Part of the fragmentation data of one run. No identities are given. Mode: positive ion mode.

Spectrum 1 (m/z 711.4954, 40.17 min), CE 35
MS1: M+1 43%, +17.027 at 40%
质荷比	相对强度
539.4073	3
599.5501	100
615.9988	2
693.5251	5

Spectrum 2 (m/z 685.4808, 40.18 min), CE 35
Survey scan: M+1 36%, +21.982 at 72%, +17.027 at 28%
质荷比	相对强度
228.9803	6
279.1386	23
299.3563	13
313.2271	25
317.2317	68
373.3569	6
415.1630	7
423.3141	16
441.1800	9
473.4251	32
499.4536	10
531.7597	9
555.4774	8
560.9533	6
568.0934	7
573.0877	100
573.8600	7
587.4297	66
649.3857	18
653.4133	23
666.8820	15
669.5722	15

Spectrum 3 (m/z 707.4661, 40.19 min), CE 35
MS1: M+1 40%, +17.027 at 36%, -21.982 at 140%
质荷比	相对强度
577.4221	4
595.4904	100
613.6158	3

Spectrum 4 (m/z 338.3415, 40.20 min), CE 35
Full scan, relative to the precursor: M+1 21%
质荷比	相对强度
111.1000	3
121.0944	3
135.1450	5
139.0186	2
165.1233	2
170.1371	3
177.2076	4
198.2463	4
205.2501	4
212.1883	6
226.2646	7
240.2721	8
282.2233	3
321.2383	100

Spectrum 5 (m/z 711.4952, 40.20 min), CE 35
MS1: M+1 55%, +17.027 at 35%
质荷比	相对强度
581.4678	3
599.4597	100
693.4628	4

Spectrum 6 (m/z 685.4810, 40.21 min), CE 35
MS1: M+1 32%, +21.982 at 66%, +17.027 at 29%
质荷比	相对强度
268.2868	6
269.1187	10
304.8035	5
317.3698	34
349.2673	6
391.4415	6
417.2793	7
431.2214	7
446.9722	6
474.5326	17
513.4055	11
518.4794	7
551.2686	7
555.3569	18
572.7896	10
573.4218	100
587.4405	37
625.1854	6
628.9360	11
642.4012	11
653.1581	8
667.2657	37

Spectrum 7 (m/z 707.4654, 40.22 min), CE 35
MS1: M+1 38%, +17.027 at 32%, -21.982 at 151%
质荷比	相对强度
451.1994	2
469.1913	2
521.3423	2
577.5527	3
595.5272	100
613.4917	8
675.4271	2
689.5446	3

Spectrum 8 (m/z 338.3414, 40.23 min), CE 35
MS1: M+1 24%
质荷比	相对强度
111.1238	2
121.0797	3
125.1078	3
149.1894	5
153.1115	2
167.2122	4
170.1808	4
205.1639	3
207.2218	2
221.1426	2
226.2340	7
240.2068	6
247.2507	4
254.2966	7
282.3342	6
303.3357	70
321.2409	100

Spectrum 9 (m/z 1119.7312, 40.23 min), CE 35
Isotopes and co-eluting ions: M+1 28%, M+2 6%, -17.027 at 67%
质荷比	相对强度
592.8441	35
764.3642	23
768.4969	16
810.8334	63
909.5298	26
910.1472	29
962.7773	39
990.4390	100
1030.6804	22
1075.7316	11
1091.6184	34
1101.1372	42

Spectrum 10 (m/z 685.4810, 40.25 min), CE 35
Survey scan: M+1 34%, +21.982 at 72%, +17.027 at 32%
质荷比	相对强度
196.2347	27
243.2456	19
264.1830	47
297.2142	27
317.3539	47
329.3760	26
334.9009	31
348.2964	23
349.0667	34
373.0991	51
405.1145	21
415.0464	33
421.2139	53
424.6697	17
429.1804	35
445.2823	21
527.2810	21
564.1752	18
573.4443	100
587.4394	65
641.1219	42
642.3400	74

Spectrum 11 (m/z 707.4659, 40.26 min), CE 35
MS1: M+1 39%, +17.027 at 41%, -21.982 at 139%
质荷比	相对强度
521.3824	3
535.4037	2
559.3861	2
595.4553	100
609.4510	3
613.6236	10

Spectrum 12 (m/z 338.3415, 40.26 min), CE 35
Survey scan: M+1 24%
质荷比	相对强度
111.1246	3
135.1139	5
151.1602	2
163.1854	5
177.0718	3
181.1368	3
226.2651	5
233.2790	3
237.0755	3
268.2311	5
282.2604	6
296.2955	2
321.2212	100

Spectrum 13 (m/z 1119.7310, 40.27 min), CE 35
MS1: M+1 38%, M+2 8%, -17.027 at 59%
质荷比	相对强度
644.2542	13
664.4644	9
711.4970	26
722.7782	16
796.4526	27
836.4487	100
875.9519	11
878.5364	25
901.7020	86
968.6062	54
978.9492	32
1032.3293	49
1075.4382	21
1077.6549	19
1086.8408	21
1089.6525	59
1091.7412	67
1101.3844	64

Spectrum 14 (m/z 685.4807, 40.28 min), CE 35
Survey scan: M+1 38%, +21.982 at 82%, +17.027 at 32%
质荷比	相对强度
262.2539	21
291.2285	34
313.0350	16
341.2607	13
356.3088	8
405.4126	9
414.9016	15
417.4771	13
453.1901	12
458.1853	11
461.4641	13
471.0428	14
473.3926	16
481.5036	13
570.1580	17
572.9627	79
573.5858	100
587.4267	79
608.1236	11
611.2131	13
657.6263	9
667.2803	72

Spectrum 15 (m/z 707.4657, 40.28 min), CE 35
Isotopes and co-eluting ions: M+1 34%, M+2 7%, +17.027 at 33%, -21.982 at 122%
质荷比	相对强度
447.3078	2
521.3577	3
587.4720	3
595.4894	100
609.3865	3
613.5809	7
689.5120	3

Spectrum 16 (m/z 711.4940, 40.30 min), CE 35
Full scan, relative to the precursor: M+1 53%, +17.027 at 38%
质荷比	相对强度
543.4606	3
563.6370	3
598.2351	3
599.5280	100
693.3542	4

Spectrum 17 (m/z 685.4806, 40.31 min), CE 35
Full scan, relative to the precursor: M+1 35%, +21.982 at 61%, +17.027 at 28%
质荷比	相对强度
222.9034	7
317.2597	64
321.0441	12
324.7670	6
339.1347	10
373.1180	9
406.0784	28
423.0590	16
429.4999	18
499.6927	17
518.5890	7
569.5521	10
573.4399	100
574.0679	9
585.1370	12
587.0168	24
587.6480	25
588.6103	12
627.1335	9
628.4841	6
653.7244	15
676.6660	25

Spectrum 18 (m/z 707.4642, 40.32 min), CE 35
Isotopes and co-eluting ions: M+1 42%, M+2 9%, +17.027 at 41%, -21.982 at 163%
质荷比	相对强度
521.3762	3
539.4113	2
595.4564	100
609.5886	2
613.6083	9
689.2909	3

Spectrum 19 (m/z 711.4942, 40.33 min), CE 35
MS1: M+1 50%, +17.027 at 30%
质荷比	相对强度
313.6590	2
581.6385	2
599.5651	100
613.5547	3
679.7354	3
693.2928	5

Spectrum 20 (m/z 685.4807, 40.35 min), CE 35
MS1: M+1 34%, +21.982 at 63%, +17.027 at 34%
质荷比	相对强度
237.0919	10
299.2672	38
317.0442	29
335.2792	38
351.2922	12
404.8820	12
425.2829	6
428.9218	16
431.0936	13
433.3956	6
444.0599	23
472.4102	15
485.4179	6
573.3663	100
587.4728	58
605.4124	10
624.1299	7
625.0585	23
627.7639	14
628.7554	15
646.9752	6
667.5541	37

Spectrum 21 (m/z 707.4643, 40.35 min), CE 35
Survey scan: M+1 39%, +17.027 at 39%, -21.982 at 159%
质荷比	相对强度
451.3159	2
503.3691	2
539.3029	2
573.5058	3
577.5876	5
595.4782	100
609.3231	5
613.3252	5
689.6344	3

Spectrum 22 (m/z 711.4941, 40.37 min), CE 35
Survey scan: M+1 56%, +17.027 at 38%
质荷比	相对强度
598.7119	5
599.5488	100
693.2297	3

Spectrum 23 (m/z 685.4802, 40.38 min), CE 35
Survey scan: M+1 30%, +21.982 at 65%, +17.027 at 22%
质荷比	相对强度
242.8695	5
257.2333	16
293.2206	11
313.2570	19
317.3024	35
334.8782	12
359.2505	16
377.0250	18
415.0003	28
425.7427	6
429.3156	10
447.2078	6
485.5850	5
518.6208	38
555.4028	5
573.5311	100
587.3013	45
603.3228	11
625.3159	4
666.7070	32
667.3162	9
668.5436	5

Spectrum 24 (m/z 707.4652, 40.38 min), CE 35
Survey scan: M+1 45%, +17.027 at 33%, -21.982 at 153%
质荷比	相对强度
393.0276	2
405.2645	2
413.2147	2
447.1804	3
451.3103	3
469.2914	4
485.3272	2
521.6065	3
539.4672	3
559.7158	2
573.4763	7
577.2733	2
595.5306	100
609.4869	3
613.4093	6
689.4532	6

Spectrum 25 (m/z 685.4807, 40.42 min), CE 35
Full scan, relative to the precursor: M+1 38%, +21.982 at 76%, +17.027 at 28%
质荷比	相对强度
219.2791	12
317.0079	8
349.1024	12
356.3783	13
407.2632	28
464.3080	9
475.1531	11
477.9116	10
513.2135	8
548.4290	6
573.4061	100
584.0662	7
587.3888	42
591.2825	20
605.5730	16
628.3049	11
639.8646	16
649.8415	11
652.9850	5
653.6344	5
667.4847	14
669.6360	12

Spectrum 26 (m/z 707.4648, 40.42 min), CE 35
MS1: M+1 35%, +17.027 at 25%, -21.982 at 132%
质荷比	相对强度
352.3928	2
447.2665	7
469.4879	2
521.5604	2
539.4360	3
559.6384	5
573.5580	3
577.9700	3
587.5528	5
595.4672	100
613.6685	6
689.4352	3

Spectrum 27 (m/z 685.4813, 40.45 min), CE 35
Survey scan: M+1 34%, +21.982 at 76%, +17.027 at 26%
质荷比	相对强度
316.7604	18
328.0499	10
391.3903	12
405.1284	9
422.8737	5
425.3572	12
440.8688	25
451.0367	4
523.3306	9
555.6221	8
573.5546	100
587.4500	51
625.6411	20
629.4005	4
638.9777	6
641.2177	14
666.4145	7
667.2482	46
670.2706	10

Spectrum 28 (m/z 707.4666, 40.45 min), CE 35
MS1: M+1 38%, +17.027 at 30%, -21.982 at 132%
质荷比	相对强度
317.0946	2
319.2750	2
355.1901	5
359.4091	3
413.2164	3
425.4374	2
441.7474	4
447.3380	2
469.3928	5
503.4230	2
507.6080	2
521.4324	8
553.7451	3
573.5085	4
577.4394	4
587.5280	5
595.5129	100
609.4752	4
613.6125	6
627.4935	3
675.6813	3
690.1901	3

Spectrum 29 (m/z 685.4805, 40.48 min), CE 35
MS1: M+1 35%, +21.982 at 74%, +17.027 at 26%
质荷比	相对强度
195.0822	12
211.0067	11
215.1021	22
255.2743	10
293.0962	27
317.1555	52
373.2502	41
391.2748	9
405.2861	13
429.4584	14
430.3308	21
447.3333	18
473.1649	11
477.9305	12
571.7831	15
573.5579	100
574.3591	54
587.2820	8
591.3729	8
605.7206	28
637.2031	9
667.6666	51

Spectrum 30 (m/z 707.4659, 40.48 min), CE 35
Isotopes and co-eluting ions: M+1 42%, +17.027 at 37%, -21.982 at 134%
质荷比	相对强度
447.0878	3
475.2740	2
521.5291	2
539.3002	2
573.1275	2
594.2853	3
595.4427	100
609.4790	4
613.5618	6

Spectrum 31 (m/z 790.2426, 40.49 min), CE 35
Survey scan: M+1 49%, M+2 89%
质荷比	相对强度
307.9889	32
375.9954	100
553.5701	13
554.2365	4
677.7988	3
773.4241	2

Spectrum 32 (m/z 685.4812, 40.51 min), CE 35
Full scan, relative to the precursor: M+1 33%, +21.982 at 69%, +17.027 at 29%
质荷比	相对强度
289.3069	37
314.9468	27
326.9766	18
341.2491	21
355.3370	10
405.3773	23
426.3768	15
428.7514	80
432.7928	43
451.2360	11
471.3663	50
473.1036	50
535.3794	31
559.4387	8
573.5191	100
587.2375	32
605.4690	24
667.3868	89

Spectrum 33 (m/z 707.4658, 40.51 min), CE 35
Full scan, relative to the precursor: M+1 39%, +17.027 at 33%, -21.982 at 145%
质荷比	相对强度
539.3127	2
595.4868	100
613.5408	7
675.4630	2

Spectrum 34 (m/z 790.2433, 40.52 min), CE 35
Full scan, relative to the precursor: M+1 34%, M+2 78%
质荷比	相对强度
244.1589	3
245.0985	2
266.0796	4
308.0514	33
375.3010	6
375.9640	100
481.3122	3
529.4419	2
549.4572	2
553.7553	17
604.1902	2
618.2028	3
677.4203	3
758.0457	2
771.4880	7
772.2482	3

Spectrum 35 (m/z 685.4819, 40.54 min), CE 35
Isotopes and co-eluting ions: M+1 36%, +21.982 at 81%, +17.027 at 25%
质荷比	相对强度
259.8319	32
271.0754	18
309.0752	8
317.2966	12
331.2269	18
405.3269	8
429.1310	12
449.3533	22
473.1821	30
476.3107	27
485.4141	10
517.5170	51
524.0032	41
571.3140	31
573.5522	100
587.1266	36
653.2421	35
658.1354	13
667.2874	77

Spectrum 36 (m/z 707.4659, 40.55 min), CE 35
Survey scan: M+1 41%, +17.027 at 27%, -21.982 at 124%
质荷比	相对强度
521.3954	4
573.4217	3
574.2227	3
587.7020	2
595.4931	100
613.3910	5
689.4509	4

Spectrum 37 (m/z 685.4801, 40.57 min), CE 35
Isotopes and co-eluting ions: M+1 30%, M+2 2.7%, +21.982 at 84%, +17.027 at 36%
质荷比	相对强度
212.0997	16
245.2862	14
261.0981	43
318.2338	11
339.2384	12
346.9001	11
372.8851	10
429.9937	6
443.1964	5
473.0835	40
481.4058	12
505.2277	13
552.2387	8
556.3993	18
569.4498	15
573.4754	100
587.3414	35
628.0762	10
639.1528	17
642.7620	8
653.6124	4
667.2604	16

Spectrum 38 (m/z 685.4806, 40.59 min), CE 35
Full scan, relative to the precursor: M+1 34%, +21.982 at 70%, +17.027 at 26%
质荷比	相对强度
237.0901	32
255.0835	9
261.2155	8
271.2144	20
317.3445	43
333.1924	10
340.9283	11
342.2755	14
356.2365	8
402.8388	7
423.2606	30
425.3071	11
429.0526	18
447.1780	20
473.3965	15
569.3176	7
573.4589	100
587.6298	14
605.5299	26
653.2629	8
667.1673	73
669.3542	14

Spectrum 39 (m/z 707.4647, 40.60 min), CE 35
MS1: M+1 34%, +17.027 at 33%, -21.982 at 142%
质荷比	相对强度
595.4792	100
613.5386	7
689.3865	2

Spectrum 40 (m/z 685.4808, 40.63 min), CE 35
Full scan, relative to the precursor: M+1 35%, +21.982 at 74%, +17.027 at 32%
质荷比	相对强度
317.3870	26
349.9935	9
350.7424	13
387.0963	9
405.2826	12
414.9817	7
430.1086	9
447.2079	13
473.2673	17
497.4127	14
503.0707	8
569.4842	8
573.5470	100
585.7298	9
587.5584	10
639.9184	12
641.6063	7
642.6340	12
653.3337	21
665.7025	9
666.3508	12
667.5353	29

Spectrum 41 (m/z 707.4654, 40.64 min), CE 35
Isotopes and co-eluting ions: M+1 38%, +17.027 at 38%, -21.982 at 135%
质荷比	相对强度
521.6406	4
559.4423	2
573.5093	3
595.4581	100
613.4523	9
689.3516	2
690.0303	2

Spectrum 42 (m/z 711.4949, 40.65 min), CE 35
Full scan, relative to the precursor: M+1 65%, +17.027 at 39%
质荷比	相对强度
470.4339	3
581.3992	3
599.5336	100
693.4263	2

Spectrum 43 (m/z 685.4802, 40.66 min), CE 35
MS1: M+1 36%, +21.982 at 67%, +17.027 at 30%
质荷比	相对强度
291.3626	12
317.3585	20
331.4043	5
373.0797	11
404.1664	10
422.8843	8
429.1832	7
429.8745	12
442.9083	10
448.1886	9
473.2968	8
476.1516	6
485.2187	5
505.1070	6
517.1819	8
524.2861	6
532.1565	10
569.4631	11
573.4925	100
587.3845	22
653.3051	12
668.1974	17

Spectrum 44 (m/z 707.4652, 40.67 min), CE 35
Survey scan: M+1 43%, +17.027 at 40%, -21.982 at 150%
质荷比	相对强度
421.4118	2
521.5722	4
559.4535	2
577.3433	4
595.4109	100
609.4113	4
613.3167	7
689.2159	2

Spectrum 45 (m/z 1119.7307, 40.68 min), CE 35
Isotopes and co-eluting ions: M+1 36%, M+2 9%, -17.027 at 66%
质荷比	相对强度
506.3548	13
654.0486	25
693.5562	44
793.3885	17
814.3037	54
820.6064	52
837.3363	66
859.2113	23
910.3868	23
931.1017	68
990.9448	100
1008.5143	11
1057.9606	47
1087.4016	61
1089.6637	34
1091.9834	20

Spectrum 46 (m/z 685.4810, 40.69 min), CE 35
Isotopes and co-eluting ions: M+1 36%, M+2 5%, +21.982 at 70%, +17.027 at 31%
质荷比	相对强度
367.0491	5
423.3758	16
425.3708	13
429.1750	23
469.2234	6
485.3434	5
486.0422	5
513.2172	9
540.3571	4
571.6204	12
573.1268	100
573.7496	29
587.4225	67
591.4903	10
605.4662	14
637.3391	12
645.2977	18
649.5253	16
653.4174	42
666.4401	14
667.4513	29
669.1841	21

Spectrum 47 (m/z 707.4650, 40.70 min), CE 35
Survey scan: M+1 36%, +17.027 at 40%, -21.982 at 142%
质荷比	相对强度
539.5161	2
573.5068	2
577.5254	3
595.4310	100
613.6312	3
675.2270	2
689.5178	3

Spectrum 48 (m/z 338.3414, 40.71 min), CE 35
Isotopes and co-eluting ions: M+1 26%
质荷比	相对强度
113.9368	3
125.1320	2
149.1949	7
153.0741	2
165.1810	2
167.1530	2
184.1989	4
195.1286	2
198.2198	5
212.2205	6
223.2485	2
226.1663	7
233.2376	4
240.1754	6
254.2802	5
268.2385	5
282.3231	6
303.3485	69
321.2557	100

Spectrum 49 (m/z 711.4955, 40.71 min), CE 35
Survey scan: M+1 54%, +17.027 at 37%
质荷比	相对强度
563.6968	2
599.4708	100
613.3464	4
692.9732	3

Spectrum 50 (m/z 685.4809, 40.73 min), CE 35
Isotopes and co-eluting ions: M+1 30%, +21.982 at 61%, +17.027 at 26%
质荷比	相对强度
195.0748	6
284.9373	6
313.2283	13
317.2501	31
415.0145	5
445.8124	6
448.2155	7
472.0073	9
473.9985	13
477.8958	30
485.2307	21
517.5267	6
544.7100	6
573.3417	100
587.5739	19
612.3747	6
614.8859	5
621.0380	8
625.6017	7
640.2612	4
667.1658	32
667.8206	21

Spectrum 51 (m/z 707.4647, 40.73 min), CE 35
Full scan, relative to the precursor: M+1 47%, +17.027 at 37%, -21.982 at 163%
质荷比	相对强度
539.5065	2
577.5082	4
595.5235	100
609.4984	3
613.5583	4
689.5093	3

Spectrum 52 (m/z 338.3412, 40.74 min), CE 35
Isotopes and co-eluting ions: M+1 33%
质荷比	相对强度
111.1252	3
123.1548	3
135.1350	5
137.1648	2
149.1906	5
156.1227	2
167.1604	2
170.2157	4
177.2137	5
181.1244	3
198.1417	5
205.2460	4
209.2057	2
226.1134	5
233.2596	3
254.2368	6
268.3186	7
303.3224	70
321.3682	100

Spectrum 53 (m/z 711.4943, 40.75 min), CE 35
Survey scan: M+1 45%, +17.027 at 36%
质荷比	相对强度
317.2980	3
563.4670	3
598.8318	10
599.5721	100
637.6569	2

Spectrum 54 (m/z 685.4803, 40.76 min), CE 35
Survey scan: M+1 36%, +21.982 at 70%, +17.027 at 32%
质荷比	相对强度
213.0758	9
317.2968	23
324.8620	12
335.2484	10
342.1990	27
375.3627	7
385.3964	14
393.3270	9
404.2273	11
423.4654	7
430.0510	11
440.2106	5
442.5184	12
447.2225	18
473.4746	21
513.5993	12
545.4711	8
573.3437	100
577.4556	9
587.5619	43
667.2696	38
668.6817	9

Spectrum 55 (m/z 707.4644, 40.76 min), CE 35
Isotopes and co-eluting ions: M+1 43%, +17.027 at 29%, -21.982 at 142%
质荷比	相对强度
521.4984	5
577.4918	3
595.5367	100
613.4655	3
675.5610	2
689.3500	2

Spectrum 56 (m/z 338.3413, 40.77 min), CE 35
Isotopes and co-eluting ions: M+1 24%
质荷比	相对强度
114.1250	2
149.1703	5
156.1945	2
167.1139	2
170.1456	2
177.1582	4
191.1734	4
198.1989	4
212.2579	6
219.1859	3
223.2281	2
226.1747	6
237.2864	2
268.3317	6
282.2938	4
303.3768	66
321.2662	100

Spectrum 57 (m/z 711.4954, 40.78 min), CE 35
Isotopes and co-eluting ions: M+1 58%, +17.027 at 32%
质荷比	相对强度
487.4406	2
563.6168	4
598.6965	7
599.5146	100
613.3148	3
693.3602	3

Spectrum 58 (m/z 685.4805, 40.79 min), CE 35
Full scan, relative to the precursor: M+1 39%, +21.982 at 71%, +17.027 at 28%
质荷比	相对强度
275.1679	6
278.9663	2
317.3382	22
331.2519	5
423.2878	6
425.1096	7
429.9949	2
448.7478	8
464.5680	8
473.3367	4
545.6216	4
571.4371	7
573.3961	100
587.0783	21
587.7585	44
605.3212	7
642.3824	5
659.2331	8
667.4345	5
668.3514	5

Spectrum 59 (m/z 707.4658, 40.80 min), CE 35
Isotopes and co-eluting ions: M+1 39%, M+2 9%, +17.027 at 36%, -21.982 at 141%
质荷比	相对强度
451.3417	2
521.4277	3
559.3183	4
573.5427	2
595.4334	100
609.4611	3
613.5704	8
689.3001	3

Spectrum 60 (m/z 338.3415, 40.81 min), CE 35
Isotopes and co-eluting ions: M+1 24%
质荷比	相对强度
111.0977	4
121.1500	2
123.1454	2
125.1521	3
135.1078	4
149.1339	6
170.1844	5
191.2368	4
198.1888	6
205.2350	4
219.1932	3
226.2014	7
233.2570	3
268.3238	5
303.3398	74
321.2955	100

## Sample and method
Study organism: Brassica oleracea var. capitata
Acquired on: LTQ-FT (Thermo Fisher Scientific)
Run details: organism: Brassica oleracea var. capitata; tissue: leaf; cultivar: Hatukoi
Dataset: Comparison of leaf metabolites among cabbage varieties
